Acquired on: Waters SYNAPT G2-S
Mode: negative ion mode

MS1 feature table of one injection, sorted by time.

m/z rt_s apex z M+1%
676.379 667 7.2e2 - -
949.528 667 6.0e2 - -
786.453 667 3.7e2 - -
736.520 668 1.8e3 - -
297.243 668 6.4e2 - -
841.576 668 5.9e2 - -
836.508 668 4.1e2 - -
878.506 668 4.0e2 - -
623.334 669 1.3e3 1 45
842.554 669 1.2e3 - -
746.556 669 7.3e2 - -
774.469 669 5.6e2 - -
693.430 669 5.2e2 - -
782.489 669 3.8e2 - -
650.365 670 1.6e3 1 47
474.188 670 1.4e3 - -
337.311 670 1.3e3 - -
718.390 670 6.8e2 - -
251.047 670 5.3e2 - -
474.344 672 1.5e3 - -
690.396 672 1.5e3 1 54
795.510 672 1.0e3 - -
849.547 672 7.2e2 - -
912.590 672 6.7e2 - -
858.476 672 6.4e2 - -
858.536 672 4.3e2 - -
311.295 673 1.7e3 - -
620.355 673 1.5e3 - -
874.555 673 1.5e3 - -
640.290 673 1.4e3 - -
702.396 673 9.6e2 - -
876.500 673 8.8e2 - -
853.575 673 8.6e2 - -
442.224 673 8.3e2 - -
474.081 673 8.2e2 - -
474.035 673 6.3e2 - -
841.497 674 2.3e3 1 46
737.524 674 9.8e2 - -
726.398 674 6.2e2 - -
767.483 674 5.2e2 - -
474.251 675 2.2e3 - -
874.464 675 1.4e3 - -
734.473 675 1.4e3 1 55
474.198 675 1.2e3 1 47
474.179 675 1.1e3 - -
870.532 675 1.0e3 - -
474.095 675 1.0e3 3 69
842.511 675 9.9e2 - -
333.247 675 7.2e2 - -
605.374 675 7.0e2 1 58
883.525 675 7.0e2 - -
588.467 675 6.8e2 - -
473.859 675 6.7e2 - -
918.496 675 5.9e2 - -
474.024 675 5.8e2 - -
474.404 675 5.8e2 - -
474.002 675 5.7e2 - -
820.574 675 5.5e2 - -
782.479 675 5.1e2 - -
473.977 675 4.4e2 - -
913.593 675 4.3e2 - -
475.125 675 3.8e2 - -
746.420 675 3.6e2 - -
1084.790 676 2.8e3 - -
474.237 676 2.6e3 1 24
441.219 676 2.6e3 - -
474.337 676 2.4e3 - -
794.553 676 2.3e3 1 27
775.543 676 2.3e3 - -
793.498 676 2.2e3 - -
474.224 676 1.4e3 - -
474.148 676 1.4e3 - -
906.594 676 1.4e3 1 37
474.213 676 1.2e3 - -
812.435 676 1.2e3 1 77
778.497 676 1.2e3 1 51
621.368 676 1.1e3 - -
749.528 676 1.0e3 - -
869.570 676 9.3e2 - -
901.587 676 8.9e2 - -
845.533 676 8.2e2 - -
267.079 676 7.5e2 - -
795.523 676 7.5e2 - -
618.474 676 6.9e2 - -
804.511 676 6.7e2 - -
473.893 676 6.4e2 - -
679.409 676 6.2e2 - -
879.570 676 6.1e2 - -
474.105 676 6.1e2 - -
776.481 676 5.9e2 - -
677.430 676 5.3e2 - -
475.333 676 5.2e2 - -
674.363 676 5.2e2 - -
474.014 676 5.1e2 - -
473.921 676 4.9e2 - -
652.381 676 4.8e2 - -
818.438 676 4.5e2 - -
205.160 676 4.5e2 - -
772.400 676 4.1e2 - -
473.606 676 4.1e2 3 117
474.317 677 2.7e3 - -
474.170 677 1.5e3 1 30
474.064 677 8.8e2 - -
443.233 677 8.7e2 - -
838.447 677 8.1e2 - -
847.544 677 7.0e2 - -
474.540 677 6.5e2 - -
473.964 677 6.3e2 - -
828.483 677 5.9e2 - -
879.500 677 4.4e2 - -
473.248 678 1.2e3 3 47
473.230 678 7.5e2 2 52
333.246 678 6.0e2 - -
828.507 678 5.1e2 - -
467.302 679 8.8e2 - -
474.156 680 1.5e3 - -
718.534 680 9.2e2 - -
874.495 680 6.7e2 - -
875.556 680 6.7e2 - -
575.209 680 5.0e2 - -
808.545 680 4.5e2 - -
824.469 681 1.4e3 1 57
457.294 681 1.4e3 - -
474.112 681 5.5e2 - -
297.243 683 2.0e3 - -
798.525 683 6.2e2 - -
622.373 683 6.0e2 - -
621.372 683 5.8e2 - -
1172.841 683 5.4e2 - -
473.954 683 4.6e2 - -
728.413 683 4.6e2 - -
473.800 683 4.3e2 - -
911.569 683 3.7e2 - -
823.529 683 3.5e2 - -
868.519 684 3.0e3 1 53
688.381 684 2.1e3 1 40
819.569 684 1.3e3 - -
815.482 684 1.1e3 - -
796.511 684 9.5e2 1 45
868.568 684 8.9e2 - -
604.459 684 8.3e2 1 38
844.514 684 7.9e2 - -
839.458 684 6.1e2 - -
474.054 684 5.0e2 3 95
854.515 684 4.6e2 - -
814.513 684 3.7e2 - -
1028.514 684 3.5e2 - -
860.414 685 2.6e3 1 64
564.329 685 2.3e3 1 31
794.549 685 1.9e3 - -
631.304 685 1.5e3 - -
475.141 685 5.9e2 - -
473.984 685 5.7e2 - -
618.340 685 5.6e2 - -
771.561 685 5.4e2 - -
635.341 685 4.9e2 - -
664.253 685 4.7e2 - -
800.472 685 4.6e2 - -
766.424 685 4.3e2 - -
790.467 685 4.1e2 - -
798.445 685 3.5e2 - -
888.471 686 8.8e2 - -
816.567 686 8.1e2 - -
870.487 686 6.3e2 - -
874.539 686 4.4e2 - -
891.570 686 3.5e2 - -
660.385 687 1.4e3 1 33
467.298 687 5.6e2 - -
870.519 687 4.6e2 - -
911.540 687 3.5e2 - -
712.417 689 5.7e2 - -
474.380 689 5.7e2 - -
844.523 689 4.6e2 - -
672.386 690 1.4e3 1 41
413.232 690 7.4e2 - -
910.539 690 5.2e2 - -
862.505 690 3.9e2 - -
818.566 691 3.5e3 - -
816.550 691 3.4e3 1 58
900.584 691 3.0e3 - -
632.354 691 2.6e3 - -
842.550 691 2.0e3 1 68
702.396 691 1.6e3 1 49
494.324 691 1.6e3 - -
897.562 691 1.6e3 - -
524.277 691 1.4e3 1 44
698.510 691 1.4e3 1 50
822.525 691 1.3e3 - -
781.555 691 1.3e3 - -
910.576 691 1.2e3 1 61
752.519 691 1.2e3 - -
834.525 691 1.2e3 1 47
792.485 691 1.0e3 - -
718.519 691 8.8e2 - -
860.560 691 8.8e2 1 69
844.472 691 7.6e2 - -
770.506 691 7.4e2 - -
474.246 691 7.2e2 - -
828.495 691 6.3e2 - -
782.530 691 6.1e2 - -
886.573 691 6.0e2 - -
767.481 691 5.4e2 - -
890.573 691 5.4e2 - -
799.527 691 4.9e2 - -
780.513 691 4.9e2 - -
797.521 691 4.3e2 - -
702.506 691 3.9e2 - -
422.229 691 3.4e2 - -
874.574 692 3.1e3 1 56
750.538 692 1.8e3 - -
466.329 692 1.7e3 - -
872.561 692 1.5e3 1 62
776.520 692 1.3e3 1 76
772.529 692 1.1e3 - -
910.581 692 1.1e3 1 69
590.344 692 7.7e2 - -
826.483 692 7.6e2 1 69
646.371 692 7.3e2 - -
954.607 692 6.6e2 - -
913.597 692 5.7e2 - -
770.491 692 5.1e2 - -
321.212 692 4.4e2 - -
136.892 692 4.4e2 - -
870.478 692 4.2e2 - -
946.542 692 4.1e2 - -
478.291 692 4.0e2 - -
838.561 692 3.6e2 - -
776.481 692 3.4e2 - -
724.531 692 3.4e2 - -
884.562 694 1.6e3 - -
730.425 694 4.2e2 - -
878.586 695 2.5e3 1 57
493.295 695 2.5e3 - -
897.568 696 7.4e2 - -
849.456 697 4.7e2 1 51
690.432 698 4.7e2 - -
795.505 698 3.8e2 - -
824.479 698 3.5e2 - -
412.289 699 1.4e3 - -
634.371 699 9.0e2 1 47
819.581 699 7.0e2 - -
839.438 699 6.5e2 - -
674.402 699 5.7e2 1 46
281.248 700 4.0e2 - -
885.568 701 7.5e2 - -
662.439 701 7.0e2 - -
869.459 701 6.0e2 - -
822.532 701 3.9e2 - -
687.546 701 3.7e2 - -
494.323 702 1.6e3 - -
862.438 702 6.6e2 - -
848.558 702 5.3e2 1 42
851.556 703 7.0e2 - -
457.289 703 4.8e2 - -
778.558 703 4.6e2 - -
606.377 703 4.5e2 - -
747.563 703 4.3e2 - -
822.437 705 1.1e3 - -
923.582 705 3.8e2 - -
846.435 706 8.4e2 1 63
897.556 706 3.9e2 - -
874.470 706 3.8e2 - -
678.433 708 3.4e2 - -
887.431 709 7.2e2 - -
467.301 709 4.5e2 - -
277.123 710 3.8e2 - -
535.399 711 1.5e3 1 41
840.433 711 1.1e3 - -
795.556 713 3.9e2 - -
313.238 716 7.1e2 - -
844.474 716 6.8e2 - -
772.475 717 1.5e3 1 20
439.284 717 1.1e3 1 23
848.455 717 5.7e2 - -
753.523 717 4.9e2 - -
700.417 717 4.7e2 1 68
798.526 717 3.9e2 - -
846.507 717 3.9e2 - -
817.546 717 3.6e2 - -
885.574 717 3.6e2 1 74
924.557 718 3.4e3 - -
780.552 718 3.4e3 1 44
774.540 718 2.8e3 1 49
850.557 718 2.7e3 1 51
419.179 718 2.5e3 - -
500.277 718 1.9e3 - -
303.233 718 1.7e3 1 23
763.508 718 1.7e3 - -
728.521 718 1.4e3 1 51
808.488 718 1.4e3 1 51
822.435 718 1.3e3 1 54
524.278 718 1.2e3 - -
773.528 718 1.2e3 - -
886.429 718 9.5e2 - -
716.517 718 8.8e2 - -
912.593 718 8.7e2 - -
892.477 718 8.1e2 - -
778.539 718 7.5e2 1 35
761.493 718 7.4e2 - -
480.309 718 7.3e2 - -
736.488 718 7.2e2 1 44
267.116 718 7.1e2 - -
843.515 718 6.9e2 1 28
874.542 718 6.5e2 1 62
868.502 718 6.4e2 1 53
769.496 718 6.3e2 - -
751.544 718 6.0e2 - -
135.971 718 5.9e2 - -
862.557 718 5.9e2 - -
795.515 718 5.8e2 1 47
808.548 718 5.4e2 1 37
604.359 718 4.8e2 1 31
476.279 718 4.3e2 - -
931.582 718 4.1e2 - -
844.560 718 3.9e2 - -
768.055 718 3.7e2 - -
477.245 718 3.6e2 - -
804.516 718 3.5e2 - -
898.543 719 3.3e3 1 52
354.301 719 1.7e3 - -
818.566 719 9.6e2 - -
819.568 719 8.1e2 - -
853.574 719 6.6e2 - -
713.492 719 5.7e2 - -
526.291 719 5.5e2 - -
664.584 719 4.4e2 - -
822.519 719 3.4e2 - -
848.447 720 7.1e2 - -
879.581 720 4.7e2 - -
395.271 720 4.2e2 - -
828.500 720 4.0e2 - -
781.555 721 1.5e3 - -
894.554 721 7.2e2 - -
840.470 721 6.3e2 - -
841.441 721 6.0e2 - -
134.896 721 6.0e2 - -
736.522 721 5.0e2 - -
771.556 721 4.2e2 - -
805.553 721 4.1e2 - -
457.287 722 2.5e3 1 23
772.525 722 2.0e3 - -
712.489 722 1.2e3 - -
805.577 722 8.3e2 - -
458.287 722 8.1e2 - -
828.570 722 5.9e2 - -
782.529 722 5.8e2 - -
794.503 722 4.3e2 - -
875.539 722 4.2e2 - -
770.565 723 6.3e2 - -
826.485 723 5.3e2 - -
880.476 724 3.9e2 - -
923.585 728 3.5e2 - -
371.279 729 3.9e2 - -
931.604 730 8.0e2 1 35
480.309 730 5.5e2 - -
729.524 730 5.3e2 1 26
838.556 730 5.1e2 - -
476.282 730 4.0e2 - -
882.581 730 3.9e2 1 72
844.518 730 3.8e2 - -
660.422 731 1.4e3 1 49
714.514 731 5.9e2 - -
712.412 731 5.8e2 - -
844.500 731 5.1e2 - -
845.530 731 4.8e2 1 63
776.557 731 4.8e2 - -
821.531 731 4.1e2 - -
870.472 731 3.9e2 - -
868.519 732 2.4e3 - -
485.272 732 1.4e3 1 48
931.610 732 8.2e2 - -
750.504 732 6.8e2 1 53
853.581 732 5.7e2 - -
854.552 732 5.5e2 - -
750.539 732 5.4e2 - -
836.433 732 5.2e2 - -
782.547 732 4.3e2 - -
815.487 732 3.8e2 - -
922.537 732 3.5e2 - -
868.529 733 1.5e3 1 49
842.551 733 1.0e3 - -
854.565 733 6.8e2 - -
136.892 733 5.1e2 - -
839.558 733 4.9e2 - -
501.279 733 4.8e2 - -
862.453 733 3.4e2 - -
815.526 734 8.3e2 1 75
875.583 734 3.9e2 1 26
674.403 735 6.0e2 - -
870.541 736 3.6e2 - -
843.563 737 3.4e2 - -
722.512 738 6.2e2 - -
876.576 740 3.4e2 - -
269.249 741 1.2e3 - -
818.512 742 4.7e2 - -
295.264 743 7.7e2 1 13
868.503 743 5.6e2 - -
868.541 744 3.6e2 - -
805.575 745 5.0e2 - -
894.554 746 4.7e2 - -
